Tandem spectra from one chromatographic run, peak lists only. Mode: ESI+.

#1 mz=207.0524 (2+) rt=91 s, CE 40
M/Z	Relative
57.0342	7.4
73.0291	9.0
85.0289	14.2
91.0547	8.7
97.0289	8.8
98.9758	17.4
103.0546	7.3
110.9757	14.0
119.0179	6.7
119.0493	33.7
133.0284	13.7
133.0648	12.6
137.0597	8.4
146.0226	8.5
146.0598	8.7
147.0440	100.0
158.9964	9.0
161.0285	8.7
161.0598	40.4
164.0705	15.9
165.0550	8.8
170.9966	13.6
175.0391	33.8
179.0703	20.9
182.0336	8.4
189.0074	9.5
189.0547	42.5
191.0390	11.2

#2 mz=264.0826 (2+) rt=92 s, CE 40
M/Z	Relative
57.0343	4.0
69.0342	4.6
73.0291	5.4
81.0453	5.4
85.0289	9.1
97.0288	6.9
118.0865	23.4
119.0900	20.5
122.0714	100.0
127.0392	7.9
143.0183	4.3
144.0477	27.7
146.0924	7.7
147.0966	6.6
155.0191	8.6
173.0297	4.3
174.0452	10.3
183.0504	11.2
185.0295	5.4
214.1087	7.8
245.0508	15.3

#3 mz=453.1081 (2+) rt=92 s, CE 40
M/Z	Relative
69.0342	30.3
85.0290	100.0
91.0395	12.8
97.0289	32.6
99.0444	9.4
127.0391	81.1
145.0497	62.7
176.9691	11.5
178.9646	14.4
188.9692	12.4
190.9645	15.6
215.1770	22.3
220.9753	13.2
236.9902	14.2
238.9863	16.2
279.0010	34.8
280.0008	27.7
280.9967	52.4
281.0496	13.9
281.5533	24.9
282.0504	43.0
311.0071	13.9
339.0226	16.4
340.0208	13.4
341.0185	23.2
399.0428	14.0
400.0441	16.1
401.0395	23.3

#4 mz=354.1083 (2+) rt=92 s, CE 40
M/Z	Relative
57.0342	25.8
69.0341	32.8
73.0290	31.4
85.0289	100.0
97.0288	45.8
127.0390	58.1
143.0188	31.9
145.0495	40.9
155.0180	26.6
173.0293	18.3
182.0334	25.4
182.5354	18.7
183.0505	34.7
185.0294	23.5
191.0391	26.1
192.0568	22.5
203.0404	22.3
245.0506	86.3
263.0611	29.9
263.5613	26.1
264.0782	47.5
272.0656	29.5
272.5669	86.5
273.0839	61.7
300.9706	29.2
305.0708	19.7
365.0927	23.3
425.1136	19.5

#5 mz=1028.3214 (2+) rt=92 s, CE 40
M/Z	Relative
188.2780	22.2
214.7313	24.9
300.9427	84.2
300.9868	100.0
326.4783	20.3
395.6740	21.0
651.8159	20.9
710.1221	55.0

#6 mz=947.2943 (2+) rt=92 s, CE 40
M/Z	Relative
221.5659	56.0
272.0634	29.0
300.9308	44.8
300.9796	100.0
359.3130	27.3
483.4394	30.0
624.9781	35.9
672.6623	28.4
709.9243	30.2
866.5223	31.3

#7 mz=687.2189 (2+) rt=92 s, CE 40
M/Z	Relative
95.0500	8.3
97.0285	10.5
109.6791	7.7
119.0489	12.9
123.0437	20.8
124.0476	12.3
127.0388	14.1
136.0758	52.2
137.0786	29.9
145.0495	24.6
147.0447	11.8
163.0602	17.2
165.0546	49.8
166.0585	18.6
182.0815	100.0
183.0844	34.3
245.0523	7.6
300.9586	45.1
353.0899	7.5
374.8547	6.6
413.0025	7.0
710.2957	13.1
1214.4136	8.1

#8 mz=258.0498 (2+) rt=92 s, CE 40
M/Z	Relative
86.0969	10.7
104.1072	100.0
124.9999	19.2
184.0735	12.3

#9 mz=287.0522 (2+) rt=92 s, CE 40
M/Z	Relative
57.0342	21.1
62.5304	15.9
69.0343	41.7
81.0340	23.7
85.0290	81.4
89.0060	18.3
97.0287	35.6
98.9758	37.1
99.0442	16.7
103.0391	21.3
119.0182	36.4
124.9910	18.2
127.0392	40.9
128.0229	22.9
143.0018	22.6
145.0498	29.2
158.9964	18.4
170.9967	18.3
174.0182	21.4
183.0242	19.6
186.0766	19.6
191.0392	22.7
197.0217	33.4
206.0261	100.0
287.0534	77.4
291.0018	27.9
300.9536	41.3
411.0445	22.3

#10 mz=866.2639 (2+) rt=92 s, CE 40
M/Z	Relative
170.1998	6.3
213.3276	17.6
213.3529	100.0
300.9653	33.1
1622.8052	6.7

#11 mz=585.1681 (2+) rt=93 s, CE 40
M/Z	Relative
85.0291	6.9
97.0287	6.2
98.9758	4.3
109.0284	4.3
127.0388	4.3
158.9967	7.3
170.9969	5.2
182.0336	11.0
191.0395	8.6
201.0078	4.8
219.0182	9.0
236.0442	22.6
242.0548	15.3
252.0576	16.9
261.0282	5.3
263.0592	4.7
272.0652	5.5
279.0376	4.8
300.9612	9.5
333.0838	100.0
333.5847	20.5
495.1363	4.3
504.1415	30.9
504.6436	10.8
527.1596	7.1
585.1691	27.1
665.1553	4.7

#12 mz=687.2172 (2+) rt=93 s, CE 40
M/Z	Relative
102.8242	8.5
111.6858	9.5
119.0496	15.3
123.0439	22.0
127.0396	16.3
136.0760	79.7
137.0790	30.8
145.0493	28.3
147.0438	21.2
163.0605	24.8
165.0547	59.6
166.0580	27.2
182.0817	100.0
183.0844	52.6
221.5605	21.5
221.5830	20.7
222.1513	9.1
300.9551	32.2
325.1125	11.3
353.0923	16.0
485.3741	10.3
711.1280	9.8
1362.2727	10.1

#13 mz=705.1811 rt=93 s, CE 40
M/Z	Relative
131.1001	5.7
163.1117	7.5
279.7365	6.7
300.9682	6.3
363.0657	11.0
381.0777	9.9
436.0097	6.9
543.1342	12.5
705.1861	100.0

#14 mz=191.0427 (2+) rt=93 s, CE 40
M/Z	Relative
57.0343	16.3
62.0608	37.1
73.0290	21.7
84.0450	28.8
85.0289	22.7
97.0287	14.5
98.9758	42.7
110.0127	22.2
110.9757	16.3
114.9843	23.8
119.0180	27.9
128.0709	21.0
128.9859	14.8
130.9792	41.0
131.0180	14.3
145.0648	16.2
145.9663	14.2
146.0231	29.0
148.0757	100.0
148.9902	15.6
158.9745	16.3
158.9976	22.5
161.0283	16.3
170.9963	18.8
174.0764	29.7
176.9836	17.3
177.9567	19.5
219.0182	15.5

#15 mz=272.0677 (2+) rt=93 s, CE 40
M/Z	Relative
57.0343	17.5
69.0342	9.8
73.0290	18.7
85.0290	16.6
97.0289	16.6
98.9758	24.1
110.0129	9.6
110.9756	10.6
119.0180	11.8
127.0392	12.4
131.0177	8.8
140.0231	10.0
146.0231	15.0
155.0285	9.7
158.9966	21.4
161.0283	12.3
170.0337	7.6
170.9967	21.8
182.0338	61.1
182.9967	13.2
191.0390	100.0
191.5408	10.0
200.0445	30.7
201.0073	18.4
219.0178	18.3
261.0286	16.4
263.0603	23.8
272.0652	90.8

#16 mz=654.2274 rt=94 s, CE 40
M/Z	Relative
62.0464	24.3
68.0806	21.9
104.0535	29.5
112.8953	32.1
133.0322	46.0
150.0585	100.0
243.7382	23.9
300.9712	79.2
455.1885	28.2
522.4446	26.2

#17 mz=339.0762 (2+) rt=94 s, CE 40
M/Z	Relative
57.0342	6.3
73.0291	9.8
85.0290	12.4
97.0287	6.3
98.9756	6.1
127.0390	7.7
134.9588	10.2
146.9585	8.6
148.9742	12.1
158.9962	7.5
160.9752	8.8
176.9693	37.7
177.9673	7.2
182.0338	15.3
188.9695	44.7
189.9683	9.7
191.0385	22.4
200.9702	9.9
216.5945	26.3
218.9803	14.7
236.9911	11.6
263.0604	8.3
272.0653	100.0
272.5673	14.9
279.0011	52.6
280.0026	10.9
300.9445	6.0
309.0122	17.1

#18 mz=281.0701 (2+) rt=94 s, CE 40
M/Z	Relative
57.0343	14.6
61.0291	17.1
69.0342	32.9
73.0290	18.3
85.0289	100.0
91.0395	10.8
97.0288	40.6
98.9759	11.3
127.0391	66.1
145.0495	32.1
158.9967	19.1
162.9693	10.0
174.9696	12.6
176.9695	14.8
188.9691	17.4
190.9646	10.6
191.0400	37.2
200.0259	18.5
200.0453	32.5
200.9692	12.8
202.9654	10.2
218.9796	17.8
220.9762	14.5
236.9903	44.4
238.9858	33.1
279.0014	73.3
309.0125	11.7
339.0231	12.2

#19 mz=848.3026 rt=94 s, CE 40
M/Z	Relative
136.0762	57.6
163.0609	54.4
182.0825	58.8
197.7969	41.7
211.9446	41.9
300.9699	100.0
520.4262	41.5
555.5631	49.9

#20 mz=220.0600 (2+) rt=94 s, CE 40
M/Z	Relative
55.9352	41.8
57.0341	25.4
58.0659	59.9
72.0812	26.9
72.9377	43.3
73.0291	33.0
85.0290	64.5
90.9480	37.1
97.0284	27.7
98.9757	60.3
110.9756	40.6
116.9638	34.8
118.9424	25.4
142.0498	25.7
146.0232	25.4
158.9965	32.2
161.0286	31.7
161.9615	38.2
170.9962	51.4
182.0344	32.0
187.9405	34.7
189.0080	33.1
191.0392	44.9
191.9718	98.2
200.0446	30.8
205.9512	58.7
214.2338	100.0
300.9628	34.3

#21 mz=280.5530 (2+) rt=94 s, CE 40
M/Z	Relative
57.0343	12.8
61.0292	12.7
69.0341	36.9
73.0291	19.7
85.0289	100.0
91.0395	10.5
97.0289	42.8
127.0391	65.6
132.9585	17.5
145.0497	39.2
174.9690	21.5
176.9699	10.7
186.9691	26.0
188.9690	10.3
191.0395	19.9
198.9691	21.9
200.0253	12.5
200.0448	19.3
216.9792	13.6
218.9795	13.0
221.0184	12.2
234.9905	30.7
236.9908	27.7
238.9860	20.3
262.1287	13.8
277.0007	54.6
279.0016	48.3
337.0221	11.4

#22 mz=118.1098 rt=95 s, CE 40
M/Z	Relative
53.0740	22.6
58.0658	54.8
59.0736	100.0

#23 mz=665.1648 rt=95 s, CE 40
M/Z	Relative
136.0609	8.7
215.9645	52.0
300.9523	17.2
300.9914	8.5
665.1678	100.0

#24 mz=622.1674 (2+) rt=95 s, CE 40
M/Z	Relative
89.7792	17.0
97.0289	40.5
118.0866	94.1
127.0390	62.5
131.2089	19.9
145.0495	74.2
163.0605	54.1
184.0743	17.7
186.9701	20.1
213.3967	17.7
293.5204	18.8
300.9570	100.0
325.1139	19.5
397.0390	26.2

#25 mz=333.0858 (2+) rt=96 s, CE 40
M/Z	Relative
69.0341	5.0
73.0290	4.5
85.0288	7.2
97.0286	9.2
98.9755	9.1
108.0810	4.9
109.0287	7.0
123.0557	11.5
127.0390	7.4
136.0615	13.9
152.0710	5.4
153.0746	7.4
158.9967	6.8
164.0228	5.3
170.9969	5.2
182.0339	9.5
191.0396	4.6
212.0439	4.7
214.2114	10.0
214.2375	23.3
219.0186	8.0
236.0446	18.1
242.0545	14.5
252.0565	10.6
263.0598	7.8
300.9640	8.7
315.1263	4.6
333.0837	100.0

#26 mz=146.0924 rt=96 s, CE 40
M/Z	Relative
62.3767	43.0
107.2522	33.3
119.0492	100.0

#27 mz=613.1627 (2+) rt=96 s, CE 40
M/Z	Relative
85.0287	15.0
97.0287	12.7
112.9874	6.5
122.9578	6.8
127.0388	15.9
145.0495	21.4
214.8675	100.0
216.9806	7.7
231.0433	11.2
272.0660	14.4
277.0013	12.0
300.9568	25.3
330.9517	8.2
355.0735	12.5
366.9576	7.9
438.3856	7.8
443.1230	9.6
1061.6802	8.3
1113.7551	8.9

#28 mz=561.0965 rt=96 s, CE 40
M/Z	Relative
132.9796	4.7
134.9583	6.1
148.9744	5.7
160.9740	9.8
172.9742	8.6
174.9688	4.4
176.9697	11.7
188.9693	24.3
200.9700	13.7
218.9803	17.6
236.9898	40.6
277.0003	8.8
278.0009	4.5
279.0011	100.0
291.0026	8.0
300.9788	8.6
309.0106	24.6
339.0225	38.2
399.0422	17.1

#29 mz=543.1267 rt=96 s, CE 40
M/Z	Relative
98.9753	0.5
110.9757	0.6
127.0389	0.7
144.9389	0.5
170.9966	0.9
182.9977	0.9
189.0070	0.6
201.0079	1.2
261.0284	1.2
300.9428	1.6
300.9866	1.4
321.0500	1.5
363.0689	2.2
372.2856	0.5
381.0256	0.8
381.0793	11.4
382.0177	0.7
423.0795	1.4
543.1318	100.0

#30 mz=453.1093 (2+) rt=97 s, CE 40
M/Z	Relative
69.0342	33.5
85.0290	100.0
97.0290	31.9
127.0391	76.3
128.0426	13.8
145.0495	61.7
163.0601	9.3
178.9653	12.9
188.9702	13.2
190.9654	10.9
202.9650	9.5
216.9823	24.8
218.9807	10.7
220.9766	13.4
236.9914	15.7
238.9869	12.5
279.0009	36.8
280.0019	22.8
280.9966	52.1
281.5537	21.0
282.0499	44.1
311.0082	11.7
339.0237	10.4
340.0241	11.4
341.0199	19.4
399.0429	9.4
400.0443	17.9
401.0397	24.9

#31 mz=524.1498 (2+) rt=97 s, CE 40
M/Z	Relative
85.0288	18.9
97.0286	11.7
127.0389	17.1
136.0754	24.8
146.0226	10.4
158.9965	12.0
165.0544	20.9
170.9963	14.4
182.0333	46.4
182.0810	44.2
182.9968	9.9
191.0387	58.6
200.0441	17.9
201.0070	13.0
215.0770	9.6
219.0177	13.2
261.0279	19.2
263.0599	12.2
272.0649	79.9
272.5666	11.3
321.0487	10.1
353.0908	51.2
353.5930	10.1
362.0965	39.7
434.1169	18.1
443.1224	100.0
443.6241	26.1
524.1486	34.6

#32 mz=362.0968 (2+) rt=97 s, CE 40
M/Z	Relative
69.0341	14.7
73.0291	9.9
85.0289	37.8
97.0287	14.0
98.9756	7.8
127.0391	26.4
145.0494	13.6
146.0230	9.8
152.0229	6.1
155.0283	6.5
158.9966	20.7
170.9966	14.6
182.0336	21.4
182.9966	7.7
191.0390	45.2
200.0442	32.8
201.0073	12.6
215.9524	6.3
219.0176	14.8
243.0174	6.1
261.0284	18.8
272.0653	47.6
272.5669	9.6
279.0388	9.2
281.0707	100.0
281.5727	17.2
362.0966	17.1
441.0931	7.8

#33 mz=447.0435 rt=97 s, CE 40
M/Z	Relative
88.0726	4.6
111.8571	4.5
126.1297	5.4
136.0141	5.0
136.0614	10.0
136.9540	11.7
151.9426	4.9
162.9698	7.5
174.9704	4.9
178.9086	4.6
178.9649	10.9
186.9695	6.6
190.9651	8.7
202.9651	8.3
204.9822	5.7
214.0730	6.0
214.1025	6.6
214.1378	29.0
214.1776	19.9
214.2142	6.2
220.9756	15.2
238.9859	28.8
280.9961	100.0
292.9954	9.3
300.9289	4.6
300.9764	8.4
311.0064	20.0
401.0396	24.4

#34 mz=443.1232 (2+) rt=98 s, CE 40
M/Z	Relative
73.0289	6.6
85.0288	8.5
97.0286	6.3
127.0389	7.1
146.0229	6.8
155.0281	4.2
158.9965	6.8
161.0280	4.7
170.9963	7.0
182.0334	24.4
182.9967	5.1
191.0387	31.6
200.0440	13.1
201.0068	6.2
213.4730	7.4
219.0174	7.6
261.0279	9.3
263.0592	4.7
272.0648	100.0
272.5667	17.3
277.0002	7.6
281.0703	12.0
321.0487	4.2
353.0906	4.1
362.0965	33.2
362.5977	6.5
443.1233	9.5

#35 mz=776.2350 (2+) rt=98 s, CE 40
M/Z	Relative
125.0678	7.2
184.0743	12.9
214.9201	100.0
300.9697	23.1
333.4434	8.2
396.2654	7.7
657.5901	8.7
1242.0712	7.9

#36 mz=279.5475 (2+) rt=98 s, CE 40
M/Z	Relative
69.0341	36.2
73.0292	16.8
85.0289	100.0
97.0288	40.5
127.0391	75.7
132.9582	28.4
134.9585	18.3
145.0496	39.1
149.0233	44.3
160.9745	17.6
174.9685	19.9
176.9695	13.2
186.9691	28.1
188.9690	17.7
198.9690	34.0
200.9693	19.6
210.9680	12.3
216.9800	18.1
218.9790	19.2
221.0187	15.8
234.9909	39.3
236.9904	63.3
262.1295	15.6
276.0031	15.0
277.0006	94.9
289.0005	12.3
300.9575	15.8
337.0230	19.6

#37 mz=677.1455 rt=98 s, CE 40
M/Z	Relative
98.9756	15.6
110.9750	13.9
158.9966	11.2
170.9967	22.5
182.9972	12.3
189.0075	12.7
201.0073	27.9
214.2292	100.0
214.2556	43.9
219.0183	23.5
261.0266	18.9
279.0361	9.7
300.9244	8.5
300.9425	14.3
300.9796	25.3
321.0475	12.1
423.0792	30.8
553.2974	10.5

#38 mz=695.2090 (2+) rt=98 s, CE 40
M/Z	Relative
109.2575	7.9
207.1667	9.0
209.7766	8.3
213.4934	75.0
213.5196	100.0
272.0638	14.3
300.9472	31.4
300.9890	18.3
425.4655	8.6
801.2423	10.6
951.3461	9.5
995.7275	9.2

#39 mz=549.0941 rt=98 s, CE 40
M/Z	Relative
68.0911	17.7
80.9456	30.6
81.0345	16.1
85.9365	14.0
140.9664	33.6
152.9665	21.4
158.9763	22.6
164.9666	17.2
176.9664	37.5
182.9774	73.3
194.9767	81.9
206.9779	31.7
218.9788	18.4
224.9881	46.7
236.9881	42.1
242.9995	22.0
248.9877	27.4
261.0088	27.6
266.9982	69.1
278.9995	26.8
300.9565	80.9
309.0103	21.0
321.0093	23.5
347.1649	16.7
351.0194	38.8
369.0270	100.0
387.0391	83.8
515.7574	18.2

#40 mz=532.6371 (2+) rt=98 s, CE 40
M/Z	Relative
85.0289	75.4
91.0396	13.6
97.0288	29.3
127.0391	72.3
145.0496	53.8
163.0600	27.0
174.9692	17.0
176.9695	14.6
186.9691	26.5
188.9695	16.6
191.0387	10.9
198.9694	19.9
216.9796	16.0
218.9801	21.9
234.9911	20.6
236.9906	28.7
277.0005	74.4
278.0035	19.6
279.0009	100.0
281.0750	12.9
300.9652	13.4
307.0104	17.1
309.0112	16.4
337.0212	29.9
339.0220	20.7
362.0970	30.6
397.0436	30.9
399.0426	28.5

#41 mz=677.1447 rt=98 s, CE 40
M/Z	Relative
96.9610	30.3
98.9760	39.0
109.9318	29.4
170.9968	84.2
182.9966	59.5
184.0735	39.8
201.0084	67.2
219.0175	47.9
261.0286	88.5
300.9428	91.7
300.9865	100.0
321.0514	51.0
395.7212	34.2
423.0801	95.1
425.1103	33.2
459.3789	32.3

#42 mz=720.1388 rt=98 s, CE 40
M/Z	Relative
101.1379	50.4
104.9345	46.8
109.8802	52.0
183.9920	50.8
220.0128	51.2
300.9589	100.0
609.5786	74.0

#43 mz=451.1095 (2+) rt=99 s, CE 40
M/Z	Relative
69.0342	31.2
73.0289	9.9
85.0289	100.0
91.0395	9.3
97.0288	30.0
127.0391	86.4
132.9582	9.6
145.0496	65.9
163.0608	8.5
174.9689	22.7
185.9724	8.1
186.9691	36.8
198.9689	23.5
210.9694	8.9
216.9795	19.4
217.5310	10.0
234.9904	24.3
276.0032	12.3
277.0007	81.5
279.0011	21.1
279.5537	18.9
280.0516	36.9
281.0504	14.5
289.0010	9.1
289.0567	11.5
307.0116	15.5
337.0216	34.3
397.0428	39.3

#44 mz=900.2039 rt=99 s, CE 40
M/Z	Relative
62.3791	10.2
65.5014	11.9
140.0010	11.4
216.6578	100.0
300.9498	22.0
300.9865	24.6

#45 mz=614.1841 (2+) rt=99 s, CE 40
M/Z	Relative
87.4802	8.9
127.0390	11.2
157.2537	8.6
158.6237	10.4
191.0379	12.5
214.1791	9.8
214.6182	100.0
214.6439	27.6
262.4760	10.1
272.0656	18.8
300.9390	17.0
300.9783	24.4
362.0954	11.5
377.5505	9.8
443.1203	20.6
683.9463	9.8

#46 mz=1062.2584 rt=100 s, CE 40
M/Z	Relative
203.2408	18.1
214.9703	100.0
214.9970	93.3
283.9932	19.2
300.9667	47.5
315.9730	16.4
853.1504	17.6
898.5676	16.0

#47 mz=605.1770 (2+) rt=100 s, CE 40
M/Z	Relative
85.0288	6.4
97.0288	5.4
127.0392	10.0
152.0240	7.8
158.9968	4.7
161.0300	4.8
170.9975	7.0
182.0340	17.0
191.0386	25.0
200.0438	5.8
201.0082	5.1
214.9636	45.9
219.0174	6.2
272.0648	25.6
272.5703	5.3
300.9510	9.2
300.9868	8.0
353.0424	5.1
353.0916	100.0
353.5938	22.5
461.6812	4.4
589.2902	4.2

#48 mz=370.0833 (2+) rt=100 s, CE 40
M/Z	Relative
55.0185	8.8
62.4860	11.9
62.4895	11.5
69.0341	25.4
73.0290	8.5
85.0289	100.0
91.0395	8.7
97.0288	42.1
127.0392	67.1
132.9586	8.6
136.0622	10.9
145.0494	51.0
158.0438	18.7
174.9692	26.0
186.9695	23.7
198.9697	23.3
216.9797	18.1
234.9909	25.7
271.0465	9.0
272.0665	13.8
277.0001	63.5
279.0012	12.3
295.0107	17.1
300.9732	38.2
307.0096	19.4
337.0210	17.8
397.0440	30.5
710.0175	14.0

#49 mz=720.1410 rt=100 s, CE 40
M/Z	Relative
275.1597	34.6
300.9424	59.1
300.9828	100.0
303.9966	46.2
517.6589	38.4

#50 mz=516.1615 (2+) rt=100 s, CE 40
M/Z	Relative
85.0290	67.6
97.0287	25.0
127.0393	55.1
145.0496	40.7
155.0197	17.3
167.0194	10.7
174.0454	14.0
183.0507	15.6
185.0297	17.0
217.3904	29.1
217.4165	16.2
245.0503	100.0
246.0530	12.2
261.0288	9.9
264.0767	63.4
264.5789	12.4
273.0826	12.5
300.9635	13.9
305.0719	42.1
345.1012	19.7
345.6055	13.7
353.5927	11.4
354.1077	60.2
354.6086	20.4
407.1031	9.6
434.6233	12.5
435.1300	28.9
527.1480	21.1

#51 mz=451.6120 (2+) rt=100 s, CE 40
M/Z	Relative
69.0342	33.0
73.0292	8.3
85.0289	100.0
97.0287	29.8
99.0443	9.9
127.0391	81.1
145.0496	66.9
163.0600	11.4
174.9696	12.9
186.9689	24.3
188.9698	11.3
198.9687	18.5
210.9698	8.5
214.1015	12.9
214.1404	9.2
216.9797	16.9
218.9807	10.8
234.9906	22.6
236.9903	18.0
277.0005	71.8
279.0013	53.3
280.0512	28.3
281.0515	33.1
307.0108	11.8
337.0211	26.6
339.0228	16.0
397.0416	33.4
399.0438	19.5

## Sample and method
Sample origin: Triticum aestivum
MS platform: Thermo Q Exactive HF-X Orbitrap
Material: grain
Extract: 80% methanol
Strain: Zhengmai 7698
Method: positive polarity, C18
Sample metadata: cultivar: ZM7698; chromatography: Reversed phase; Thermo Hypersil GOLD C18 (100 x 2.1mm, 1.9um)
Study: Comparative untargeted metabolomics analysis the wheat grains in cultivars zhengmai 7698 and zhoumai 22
